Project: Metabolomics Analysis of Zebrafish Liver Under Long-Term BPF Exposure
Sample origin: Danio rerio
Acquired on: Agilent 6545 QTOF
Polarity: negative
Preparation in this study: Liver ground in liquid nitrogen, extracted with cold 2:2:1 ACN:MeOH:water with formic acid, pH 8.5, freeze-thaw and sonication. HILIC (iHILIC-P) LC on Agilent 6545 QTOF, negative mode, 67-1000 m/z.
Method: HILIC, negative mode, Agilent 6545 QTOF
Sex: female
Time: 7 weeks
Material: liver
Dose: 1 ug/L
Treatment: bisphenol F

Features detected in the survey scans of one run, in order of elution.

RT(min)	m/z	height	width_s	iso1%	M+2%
6.68	171.0	3.2e2	9	-	-
6.73	324.1	3.6e2	4	-	-
6.74	648.2	4.1e2	10	-	-
6.78	188.1	3.7e2	4	-	-
6.79	101.0	3.0e2	17	-	-
6.81	766.1	4.0e2	6	-	-
6.86	969.2	4.5e2	7	-	-
6.89	809.2	4.2e2	6	-	-
6.89	143.1	3.6e2	34	-	-
6.93	145.0	3.4e2	7	-	-
6.94	267.1	3.6e2	8	-	-
6.98	279.1	3.9e2	4	-	-
6.98	130.1	3.3e2	4	-	-
6.99	173.0	3.7e2	5	-	-
7.01	114.0	3.2e2	8	-	-
7.04	96.0	4.1e2	34	-	-
7.06	152.0	3.1e2	5	-	-
7.08	427.1	3.6e2	5	-	-
7.16	115.1	3.3e2	19	-	-
7.18	166.1	3.8e2	25	-	-
7.19	135.0	3.4e2	14	-	-
7.19	157.1	3.1e2	25	-	-
7.21	129.0	4.2e2	6	-	-
7.21	105.9	3.5e2	30	-	-
7.21	557.1	3.0e2	5	-	-
7.21	191.0	2.6e2	11	-	-
7.24	143.1	3.1e2	13	-	-
7.29	649.2	4.3e2	4	-	-
7.41	281.1	3.8e2	7	-	-
7.41	714.2	3.4e2	5	-	-
7.46	695.1	2.7e2	4	-	-
7.54	327.0	3.8e2	7	-	-
7.56	81.0	3.9e2	118	-	-
7.57	157.1	3.8e2	15	-	-
7.64	305.0	4.6e2	6	-	-
7.66	175.0	4.2e2	14	-	-
7.71	105.9	3.6e2	24	-	-
7.74	339.9	3.8e2	98	-	-
7.74	166.1	3.5e2	15	-	-
7.76	763.2	3.5e2	9	-	-
7.82	445.1	4.6e2	6	-	-
7.86	161.0	4.5e2	16	-	-
7.89	143.1	2.9e2	27	-	-
7.91	166.1	3.0e2	7	-	-
7.92	121.0	2.7e2	13	-	-
7.99	115.1	3.7e2	46	-	-
8.02	209.0	3.7e2	14	-	-
8.02	528.0	3.6e2	10	-	-
8.04	163.0	4.1e2	30	-	-
8.05	554.1	4.3e2	6	-	-
8.14	85.0	3.7e2	19	-	-
8.14	252.9	3.2e2	8	-	-
8.17	96.0	3.5e2	40	-	-
8.19	80.0	3.4e2	7	-	-
8.20	83.0	3.2e2	18	-	-
8.25	372.0	4.6e2	8	-	-
8.29	157.1	2.7e2	10	-	-
8.29	166.1	2.5e2	10	-	-
8.30	116.9	4.3e2	31	-	-
8.37	115.1	2.7e2	8	-	-
8.50	483.0	4.1e2	9	-	-
8.59	300.9	4.4e2	4	-	-
8.59	338.8	3.8e2	4	-	-
8.59	374.8	3.6e2	4	-	-
8.59	398.8	2.9e2	4	-	-
8.60	276.9	3.8e2	10	-	-
8.62	320.8	4.5e2	8	-	-
8.62	157.1	3.0e2	7	-	-
8.65	222.9	3.5e2	6	-	-
8.65	282.9	3.4e2	7	-	-
8.72	244.9	4.2e2	6	-	-
8.73	184.9	3.2e2	6	-	-
8.87	143.1	2.5e2	8	-	-
8.97	115.1	4.0e2	83	-	-
9.07	157.1	2.7e2	7	-	-
9.18	522.0	2.8e2	5	-	-
9.53	174.0	3.4e2	22	-	-
9.58	143.1	2.6e2	8	-	-
9.83	81.0	3.1e2	37	-	-
9.90	97.0	3.6e2	7	-	-
9.95	238.9	3.5e2	5	-	-
9.98	97.0	4.3e2	19	-	-
10.23	293.2	4.0e2	286	-	-
10.44	174.0	4.5e2	148	-	-
10.46	339.9	3.9e2	151	-	-
10.66	115.1	3.0e2	12	-	-
10.71	81.0	3.0e2	39	-	-
10.96	157.1	2.8e2	20	-	-
11.19	85.0	2.3e2	11	-	-
11.22	115.1	3.7e2	13	-	-
11.32	560.9	2.5e2	11	-	-
11.35	339.9	3.3e2	21	-	-
11.42	116.9	2.6e2	4	-	-
11.55	97.0	3.7e2	7	-	-
11.55	115.1	3.6e2	35	-	-
11.55	250.0	2.6e2	13	-	-
11.55	560.9	2.6e2	9	-	-
11.60	121.0	2.8e2	8	-	-
11.62	116.9	3.3e2	15	-	-
11.67	97.0	3.0e2	6	-	-
